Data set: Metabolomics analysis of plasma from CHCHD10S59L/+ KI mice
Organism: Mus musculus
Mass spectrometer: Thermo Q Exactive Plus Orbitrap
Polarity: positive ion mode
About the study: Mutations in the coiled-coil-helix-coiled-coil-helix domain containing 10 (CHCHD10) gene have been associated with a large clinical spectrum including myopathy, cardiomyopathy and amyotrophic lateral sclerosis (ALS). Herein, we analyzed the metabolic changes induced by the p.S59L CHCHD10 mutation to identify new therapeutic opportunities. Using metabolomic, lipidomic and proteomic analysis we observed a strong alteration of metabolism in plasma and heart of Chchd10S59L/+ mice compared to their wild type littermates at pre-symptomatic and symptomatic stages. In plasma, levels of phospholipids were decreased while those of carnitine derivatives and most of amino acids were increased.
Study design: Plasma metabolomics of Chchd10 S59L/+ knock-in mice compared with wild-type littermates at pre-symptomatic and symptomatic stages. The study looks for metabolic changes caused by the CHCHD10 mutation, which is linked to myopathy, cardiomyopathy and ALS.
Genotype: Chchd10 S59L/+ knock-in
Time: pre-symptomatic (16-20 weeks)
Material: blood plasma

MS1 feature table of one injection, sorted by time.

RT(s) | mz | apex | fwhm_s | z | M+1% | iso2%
684 | 153.033 | 1.4e6 | 42 | - | - | -
685 | 338.156 | 9.6e5 | 18 | - | - | -
685 | 199.071 | 1.3e6 | 3 | 1 | 12 | -
685 | 590.310 | 8.9e5 | 6 | 1 | 36 | -
685 | 70.066 | 6.7e5 | 2 | - | - | -
687 | 450.226 | 2.0e6 | 4 | 1 | 25 | 5
687 | 291.119 | 1.3e6 | 16 | 1 | 13 | -
687 | 230.122 | 1.7e6 | 6 | - | - | -
687 | 456.236 | 9.0e5 | 4 | 1 | 24 | -
687 | 130.050 | 7.8e5 | 4 | - | - | -
687 | 114.092 | 6.0e5 | 51 | - | - | -
687 | 622.300 | 5.5e5 | 9 | - | - | -
688 | 132.077 | 1.8e6 | 12 | 1 | 7 | -
688 | 144.982 | 1.4e6 | 11 | - | - | -
688 | 221.008 | 9.6e5 | 13 | - | - | -
688 | 244.024 | 8.4e5 | 14 | 1 | 15 | -
688 | 523.855 | 7.0e5 | 10 | 1 | 45 | 19
688 | 500.839 | 6.3e5 | 10 | 1 | 37 | -
688 | 370.199 | 5.8e5 | 3 | - | - | -
688 | 480.236 | 5.6e5 | 4 | - | - | -
688 | 442.221 | 5.0e5 | 3 | 1 | 24 | -
688 | 143.082 | 2.1e6 | 6 | 1 | 8 | -
688 | 132.066 | 1.6e6 | 3 | - | - | -
688 | 112.076 | 6.1e5 | 128 | - | - | -
688 | 146.980 | 5.8e5 | 10 | - | - | -
688 | 235.093 | 2.6e6 | 14 | - | - | -
688 | 247.093 | 6.2e5 | 11 | 1 | 18 | -
688 | 205.082 | 5.3e5 | 9 | - | - | -
688 | 202.997 | 1.8e6 | 13 | - | - | -
688 | 243.109 | 1.7e6 | 5 | - | - | -
689 | 132.066 | 1.4e6 | 4 | - | - | -
689 | 130.050 | 6.5e5 | 13 | - | - | -
689 | 102.055 | 7.0e5 | 1 | - | - | -
690 | 550.314 | 8.8e5 | 4 | 1 | 33 | -
690 | 466.221 | 1.0e6 | 5 | 1 | 23 | -
690 | 74.097 | 7.3e5 | 2 | - | - | -
691 | 448.210 | 1.5e6 | 6 | - | - | -
691 | 152.071 | 8.7e5 | 5 | 1 | 15 | -
691 | 102.055 | 6.9e5 | 1 | - | - | -
691 | 273.108 | 6.5e5 | 15 | - | - | -
691 | 464.241 | 6.2e5 | 4 | 1 | 26 | -
691 | 566.310 | 5.8e5 | 9 | 1 | 39 | -
691 | 178.086 | 1.2e6 | 5 | - | - | -
691 | 450.260 | 8.5e5 | 4 | 1 | 27 | -
691 | 86.061 | 7.0e5 | 118 | - | - | -
691 | 213.087 | 5.5e5 | 4 | - | - | -
692 | 310.133 | 8.9e5 | 16 | - | - | -
692 | 147.077 | 9.2e5 | 14 | - | - | -
692 | 102.055 | 7.5e5 | 2 | - | - | -
692 | 358.125 | 5.0e5 | 8 | 1 | 17 | -
692 | 205.119 | 1.2e6 | 10 | - | - | -
694 | 216.063 | 1.3e6 | 6 | - | - | -
694 | 175.108 | 6.8e5 | 4 | - | - | -
695 | 452.205 | 5.3e5 | 4 | 1 | 24 | -
695 | 438.226 | 2.8e6 | 4 | 1 | 24 | 4
695 | 454.221 | 5.0e5 | 4 | - | - | -
696 | 440.205 | 5.1e5 | 7 | - | - | -
696 | 83.061 | 1.2e6 | 11 | 1 | 6 | -
697 | 462.226 | 1.2e6 | 4 | 1 | 20 | -
699 | 217.118 | 5.2e5 | 8 | - | - | -
699 | 88.076 | 1.7e6 | 174 | - | - | -
699 | 94.046 | 1.6e6 | 1 | - | - | -
699 | 466.221 | 7.4e5 | 4 | 1 | 21 | -
699 | 129.066 | 6.6e5 | 5 | - | - | -
699 | 84.045 | 5.3e5 | 89 | - | - | -
699 | 442.221 | 3.4e6 | 4 | 1 | 20 | 4
699 | 286.140 | 2.3e6 | 5 | 1 | 14 | -
699 | 100.076 | 1.1e6 | 5 | 1 | 5 | -
699 | 426.226 | 5.8e5 | 4 | 1 | 24 | -
700 | 608.321 | 1.1e6 | 11 | 1 | 34 | -
702 | 104.107 | 2.2e6 | 61 | - | - | -
704 | 203.103 | 5.6e5 | 8 | - | - | -
705 | 424.210 | 5.1e5 | 4 | 1 | 16 | -
710 | 434.194 | 1.1e6 | 5 | 1 | 25 | -
712 | 428.205 | 1.6e6 | 4 | 1 | 22 | 5
712 | 440.241 | 7.3e5 | 3 | 1 | 22 | -
714 | 478.221 | 4.9e5 | 4 | 1 | 25 | -
717 | 424.210 | 3.4e6 | 4 | 1 | 19 | 3
717 | 383.205 | 7.3e5 | 5 | - | - | -
718 | 142.027 | 4.8e5 | 13 | - | - | -
719 | 570.341 | 1.1e6 | 37 | 1 | 30 | 8
719 | 236.150 | 5.8e5 | 4 | - | - | -
719 | 295.177 | 8.7e5 | 6 | 1 | 14 | -
720 | 482.829 | 8.3e5 | 7 | - | - | -
720 | 541.866 | 6.1e5 | 7 | - | - | -
720 | 501.840 | 5.6e5 | 6 | - | - | -
720 | 182.985 | 2.1e6 | 9 | - | - | -
720 | 141.959 | 1.1e6 | 8 | - | - | -
722 | 212.103 | 1.2e6 | 4 | 1 | 11 | -
722 | 523.856 | 1.5e6 | 7 | 1 | 44 | -
722 | 500.840 | 1.3e6 | 7 | - | - | -
722 | 468.237 | 1.8e6 | 4 | 1 | 24 | 5
722 | 144.982 | 1.4e6 | 5 | 1 | 5 | 41
725 | 188.128 | 6.4e5 | 26 | - | - | -
725 | 275.161 | 5.0e5 | 4 | 1 | 21 | -
725 | 241.155 | 1.2e6 | 47 | - | - | -
725 | 147.077 | 6.5e5 | 10 | - | - | -
727 | 229.130 | 1.9e6 | 8 | 1 | 10 | -
727 | 420.179 | 5.6e5 | 4 | 1 | 20 | -
727 | 475.789 | 2.2e6 | 5 | 2 | 51 | -
727 | 315.153 | 9.2e5 | 6 | 1 | 11 | -
730 | 88.040 | 5.8e5 | 14 | - | - | -
732 | 469.789 | 1.4e6 | 6 | 2 | 53 | -
735 | 484.231 | 5.1e5 | 4 | 1 | 24 | -
739 | 228.135 | 1.2e6 | 4 | 1 | 14 | -
740 | 441.758 | 1.4e6 | 10 | - | - | -
740 | 482.779 | 5.0e5 | 5 | 2 | 52 | -
741 | 450.190 | 7.0e5 | 4 | 1 | 23 | -
741 | 314.146 | 1.0e6 | 5 | - | - | -
741 | 442.259 | 7.4e5 | 9 | 2 | 32 | -
744 | 414.190 | 2.7e6 | 3 | 1 | 17 | 3
745 | 248.113 | 3.2e6 | 4 | 1 | 11 | -
746 | 408.179 | 2.9e6 | 5 | 1 | 19 | -
746 | 288.156 | 2.6e6 | 6 | 1 | 13 | -
747 | 455.774 | 2.1e6 | 5 | 2 | 60 | -
747 | 452.206 | 1.1e6 | 5 | - | - | -
748 | 274.140 | 1.2e6 | 11 | 1 | 14 | 9
748 | 483.787 | 5.5e5 | 5 | 2 | 53 | -
749 | 184.170 | 1.2e6 | 5 | 1 | 13 | -
750 | 114.092 | 5.4e5 | 31 | - | - | -
750 | 315.153 | 8.6e5 | 6 | 1 | 11 | -
751 | 196.061 | 2.6e6 | 4 | 1 | 10 | -
752 | 258.145 | 5.3e5 | 6 | - | - | -
752 | 227.064 | 6.5e5 | 11 | - | - | -
752 | 475.771 | 6.0e5 | 6 | 2 | 61 | -
753 | 102.056 | 1.2e6 | 5 | 1 | 6 | -
753 | 132.066 | 6.8e5 | 5 | - | - | -
754 | 159.113 | 5.6e5 | 9 | - | - | -
754 | 441.758 | 2.1e6 | 7 | - | - | -
754 | 317.208 | 5.7e5 | 56 | - | - | -
755 | 102.055 | 1.3e6 | 11 | - | - | -
755 | 489.769 | 5.2e5 | 8 | 2 | 49 | -
756 | 212.044 | 1.3e6 | 6 | - | - | -
756 | 442.260 | 9.8e5 | 7 | 2 | 31 | -
756 | 436.174 | 8.5e5 | 5 | 1 | 23 | -
756 | 476.779 | 6.9e5 | 9 | 2 | 57 | -
756 | 427.742 | 3.0e6 | 10 | 2 | 47 | -
756 | 88.040 | 2.4e6 | 66 | - | - | -
756 | 449.769 | 7.3e5 | 12 | - | - | -
757 | 198.088 | 1.2e6 | 5 | - | - | -
757 | 132.066 | 8.5e5 | 3 | - | - | -
758 | 114.067 | 2.6e6 | 15 | - | - | -
758 | 314.147 | 1.8e6 | 5 | - | - | -
759 | 134.045 | 2.6e6 | 70 | - | - | -
759 | 480.201 | 1.2e6 | 4 | 1 | 23 | -
759 | 61.041 | 6.6e5 | 4 | - | - | -
759 | 236.090 | 5.8e5 | 62 | - | - | -
759 | 132.066 | 7.7e5 | 7 | - | - | -
760 | 122.072 | 3.0e6 | 5 | 1 | 7 | -
760 | 144.048 | 1.4e6 | 6 | 1 | 8 | 5
762 | 288.156 | 2.8e6 | 4 | 1 | 12 | -
762 | 244.166 | 2.4e6 | 5 | 1 | 13 | -
763 | 113.964 | 6.5e5 | 7 | - | - | -
763 | 266.160 | 2.4e6 | 5 | 1 | 14 | -
763 | 424.174 | 1.0e6 | 4 | 1 | 21 | -
763 | 334.162 | 8.4e5 | 5 | 1 | 19 | -
763 | 447.758 | 7.4e5 | 16 | - | - | -
763 | 224.129 | 1.7e6 | 43 | - | - | -
764 | 469.771 | 4.9e5 | 12 | - | - | -
764 | 332.146 | 1.2e6 | 4 | 1 | 14 | -
764 | 400.174 | 8.7e5 | 4 | 1 | 16 | -
766 | 394.164 | 2.9e6 | 4 | 1 | 17 | -
766 | 132.066 | 7.2e5 | 6 | - | - | -
766 | 435.252 | 2.2e6 | 14 | 2 | 30 | -
766 | 494.216 | 6.7e5 | 5 | - | - | -
767 | 102.055 | 1.3e6 | 6 | 1 | 7 | -
768 | 151.036 | 7.8e5 | 23 | - | - | -
768 | 410.195 | 5.4e5 | 4 | 1 | 19 | -
768 | 482.216 | 1.1e6 | 4 | 1 | 24 | -
768 | 454.185 | 1.1e6 | 5 | 1 | 20 | -
769 | 72.045 | 5.0e5 | 64 | - | - | -
770 | 74.097 | 7.6e5 | 43 | - | - | -
770 | 114.092 | 6.1e5 | 26 | - | - | -
770 | 438.190 | 2.3e6 | 5 | 1 | 21 | -
770 | 168.077 | 7.7e5 | 24 | - | - | -
771 | 462.763 | 7.9e5 | 9 | 2 | 59 | -
771 | 442.221 | 7.4e5 | 14 | - | - | -
772 | 328.153 | 3.2e6 | 4 | 1 | 14 | -
772 | 408.179 | 2.9e6 | 4 | 1 | 17 | 2
773 | 254.066 | 4.8e5 | 4 | 1 | 18 | -
774 | 144.066 | 1.4e6 | 162 | - | - | -
774 | 190.071 | 1.0e6 | 5 | - | - | -
774 | 309.166 | 8.9e5 | 5 | 1 | 14 | -
775 | 113.964 | 6.4e5 | 13 | - | - | -
775 | 244.166 | 2.8e6 | 5 | 1 | 13 | -
775 | 231.098 | 5.0e5 | 4 | - | - | -
776 | 384.179 | 3.4e6 | 5 | 1 | 16 | 3
777 | 187.144 | 8.8e5 | 6 | 1 | 13 | -
777 | 60.045 | 6.1e5 | 122 | - | - | -
778 | 61.041 | 7.8e5 | 25 | - | - | -
778 | 130.050 | 6.8e5 | 14 | - | - | -
779 | 398.159 | 5.4e5 | 4 | 1 | 16 | -
780 | 318.130 | 6.2e5 | 32 | - | - | -
781 | 334.162 | 1.1e6 | 5 | 1 | 13 | -
781 | 143.082 | 4.8e5 | 8 | - | - | -
782 | 104.108 | 9.8e5 | 4 | 1 | 9 | -
782 | 132.066 | 8.2e5 | 6 | - | - | -
783 | 260.161 | 8.1e5 | 5 | 1 | 16 | -
784 | 287.147 | 1.2e6 | 17 | - | - | -
785 | 113.964 | 6.1e5 | 5 | - | - | -
